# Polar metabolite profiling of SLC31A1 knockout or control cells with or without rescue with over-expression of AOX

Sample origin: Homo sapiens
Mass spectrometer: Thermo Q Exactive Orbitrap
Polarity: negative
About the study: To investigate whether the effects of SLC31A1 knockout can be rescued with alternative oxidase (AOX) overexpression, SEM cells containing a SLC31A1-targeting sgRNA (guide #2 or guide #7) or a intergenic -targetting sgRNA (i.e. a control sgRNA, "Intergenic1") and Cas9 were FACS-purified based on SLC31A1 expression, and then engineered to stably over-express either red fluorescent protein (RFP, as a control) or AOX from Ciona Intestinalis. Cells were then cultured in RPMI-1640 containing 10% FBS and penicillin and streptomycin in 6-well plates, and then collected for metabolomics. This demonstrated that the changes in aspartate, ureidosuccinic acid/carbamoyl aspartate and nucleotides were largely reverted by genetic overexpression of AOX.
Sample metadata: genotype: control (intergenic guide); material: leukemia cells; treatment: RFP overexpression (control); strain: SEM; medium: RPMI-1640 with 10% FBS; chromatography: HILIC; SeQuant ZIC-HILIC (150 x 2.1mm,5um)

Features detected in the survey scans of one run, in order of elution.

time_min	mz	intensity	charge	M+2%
7.38	163.062	8.6e4	-	-
7.38	104.991	7.4e4	-	-
7.38	241.021	7.1e4	-	-
7.41	80.965	9.6e5	-	-
7.41	71.014	3.3e5	-	-
7.41	154.003	1.4e5	-	-
7.41	172.958	1.1e5	-	-
7.41	135.986	9.3e4	-	-
7.41	157.051	7.8e4	-	-
7.41	153.946	6.9e4	-	-
7.43	149.046	6.1e5	-	-
7.43	91.022	3.4e5	-	-
7.43	102.020	3.3e5	-	-
7.43	325.998	1.8e5	-	-
7.43	127.999	1.5e5	-	-
7.43	474.087	1.2e5	-	-
7.43	101.061	1.1e5	-	-
7.43	112.999	9.2e4	-	-
7.43	207.034	7.8e4	-	-
7.43	168.013	7.4e4	-	-
7.43	269.030	6.7e4	-	-
7.46	162.041	6.7e5	-	-
7.46	74.025	1.8e5	-	-
7.46	96.977	1.3e5	-	-
7.46	593.119	9.4e4	-	-
7.46	251.998	7.7e4	-	-
7.46	224.003	6.9e4	-	-
7.48	229.987	8.3e5	-	-
7.48	426.938	5.6e5	-	-
7.48	350.977	5.4e5	-	-
7.48	586.994	5.0e5	-	-
7.48	362.994	4.8e5	-	-
7.48	260.993	4.3e5	-	-
7.48	276.988	4.1e5	-	-
7.48	275.014	3.8e5	-	-
7.48	398.959	1.3e5	-	-
7.48	228.013	1.3e5	-	-
7.48	523.074	7.9e4	-	-
7.49	183.000	3.6e5	-	-
7.49	76.970	3.4e5	-	-
7.49	331.049	1.8e5	-	-
7.49	401.057	1.8e5	-	-
7.49	143.072	1.2e5	-	-
7.49	198.986	9.8e4	-	-
7.49	304.049	9.6e4	-	-
7.49	176.020	9.2e4	-	-
7.49	122.007	8.5e4	-	-
7.49	179.020	7.7e4	-	-
7.50	364.054	1.5e5	-	-
7.51	87.009	8.0e5	-	-
7.51	382.064	2.1e5	-	-
7.51	95.980	2.1e5	-	-
7.51	375.057	1.7e5	-	-
7.51	272.944	1.4e5	-	-
7.51	575.108	1.3e5	-	-
7.51	390.049	1.3e5	-	-
7.51	197.996	1.3e5	-	-
7.51	151.996	1.1e5	-	-
7.51	405.086	9.1e4	-	-
7.51	201.982	8.6e4	-	-
7.51	151.995	7.8e4	-	-
7.51	347.026	7.3e4	-	-
7.51	405.048	6.6e4	-	-
7.53	229.036	2.2e5	-	-
7.53	270.946	1.6e5	-	-
7.53	301.057	1.2e5	-	-
7.53	437.074	7.1e4	-	-
7.54	165.020	3.3e5	-	-
7.54	189.052	2.1e5	-	-
7.54	366.998	8.3e4	-	-
7.54	125.002	7.1e4	-	-
7.54	169.008	6.6e4	-	-
7.55	403.061	2.0e5	-	-
7.56	378.050	2.6e5	-	-
7.56	218.031	2.3e5	-	-
7.56	199.171	1.5e5	-	-
7.56	505.065	9.4e4	-	-
7.56	136.994	8.2e4	-	-
7.56	205.036	8.2e4	-	-
7.58	571.077	1.2e5	-	-
7.59	135.945	1.4e5	-	-
7.59	381.032	9.6e4	-	-
7.59	167.035	8.2e4	-	-
7.59	185.987	6.4e4	-	-
7.61	419.085	2.8e5	-	-
7.61	495.080	1.4e5	-	-
7.61	377.053	1.2e5	-	-
7.61	433.080	1.1e6	1	-
7.61	131.018	3.4e5	-	-
7.61	445.100	1.1e5	-	-
7.61	419.065	1.1e5	-	-
7.61	475.055	8.1e4	-	-
7.61	192.052	7.8e4	-	-
7.61	309.083	7.6e4	-	-
7.61	123.902	7.6e4	-	-
7.61	379.069	7.5e4	-	-
7.61	465.070	7.4e4	-	-
7.61	379.052	6.7e4	-	-
7.64	319.067	4.3e5	-	-
7.64	272.089	2.8e5	-	-
7.64	432.084	2.7e5	-	-
7.64	130.051	1.1e5	-	-
7.64	164.057	1.1e5	-	-
7.64	262.057	1.1e5	-	-
7.64	390.077	1.0e5	-	-
7.64	388.089	1.0e5	-	-
7.64	218.067	9.4e4	-	-
7.64	171.041	7.7e4	-	-
7.66	234.062	1.2e5	-	-
7.66	86.025	2.5e5	-	-
7.66	93.035	1.4e5	-	-
7.66	229.959	1.3e5	-	-
7.66	84.009	1.3e5	-	-
7.66	351.075	1.2e5	-	-
7.66	333.084	1.2e5	-	-
7.66	402.992	1.2e5	1	-
7.66	361.058	9.4e4	-	-
7.66	179.056	9.4e4	-	-
7.66	476.074	8.8e4	-	-
7.68	391.089	5.4e5	-	-
7.68	478.073	6.5e4	-	-
7.69	381.049	5.5e5	-	-
7.69	191.056	5.2e5	-	-
7.69	174.013	4.2e5	-	-
7.69	362.042	3.7e5	-	-
7.69	363.075	3.7e5	-	-
7.69	153.067	3.0e5	-	-
7.69	173.046	1.6e5	-	-
7.69	362.079	1.3e5	-	-
7.69	262.018	1.2e5	-	-
7.69	154.004	1.0e5	-	-
7.69	169.015	9.7e4	-	-
7.69	202.044	9.5e4	-	-
7.69	351.039	9.0e4	-	-
7.69	112.004	8.8e4	-	-
7.69	348.039	6.6e4	-	-
7.69	216.052	6.6e4	-	-
7.71	353.009	3.5e5	1	-
7.71	327.048	3.5e5	1	-
7.71	223.046	2.6e5	-	-
7.71	435.079	1.5e5	-	-
7.71	233.067	7.4e4	-	-
7.71	333.027	6.8e4	-	-
7.74	389.073	5.8e5	-	-
7.74	276.041	4.0e5	-	-
7.74	287.053	3.2e5	1	-
7.74	477.070	3.2e5	-	-
7.74	295.068	2.4e5	-	-
7.74	449.075	1.9e5	-	-
7.74	111.020	1.6e5	-	-
7.74	204.052	1.6e5	-	-
7.74	200.998	1.3e5	-	-
7.74	345.028	1.2e5	-	-
7.74	392.093	1.1e5	-	-
7.74	413.095	9.4e4	-	-
7.74	273.061	9.2e4	-	-
7.74	448.079	7.2e4	-	-
7.76	249.062	5.6e5	1	-
7.76	380.052	1.6e5	-	-
7.76	335.077	9.5e4	-	-
7.76	362.055	3.6e5	-	-
7.76	349.015	2.5e5	1	-
7.76	229.987	2.3e5	-	-
7.76	283.068	1.9e5	-	-
7.76	160.992	1.5e5	-	-
7.76	380.065	1.4e5	-	-
7.76	395.065	1.2e5	-	-
7.76	247.063	1.1e5	-	-
7.76	332.071	9.8e4	-	-
7.76	247.995	9.1e4	-	-
7.76	328.014	8.3e4	-	-
7.76	139.006	8.1e4	-	-
7.76	397.063	8.0e4	-	-
7.78	266.999	2.1e5	-	-
7.79	425.094	2.5e5	-	-
7.79	267.072	2.2e5	-	-
7.79	350.043	2.0e5	-	-
7.79	365.073	2.0e5	-	-
7.79	189.022	1.7e5	-	-
7.79	441.089	1.6e5	1	-
7.79	305.024	1.5e5	-	-
7.79	258.023	1.4e5	-	-
7.79	199.805	9.1e4	-	-
7.79	423.078	8.6e4	-	-
7.79	315.035	8.6e4	-	-
7.79	229.997	8.4e4	-	-
7.79	337.078	8.2e4	-	-
7.79	244.023	8.1e4	-	-
7.79	245.078	8.0e4	-	-
7.79	211.025	7.9e4	-	-
7.79	241.218	7.5e4	-	-
7.79	357.057	7.4e4	-	-
7.79	374.083	6.6e4	-	-
7.81	372.079	8.6e4	-	-
7.81	366.073	7.0e5	-	-
7.81	162.969	3.9e5	-	-
7.81	167.021	3.5e5	-	-
7.81	160.025	1.5e5	-	-
7.81	459.100	1.4e5	1	-
7.81	112.999	1.3e5	-	-
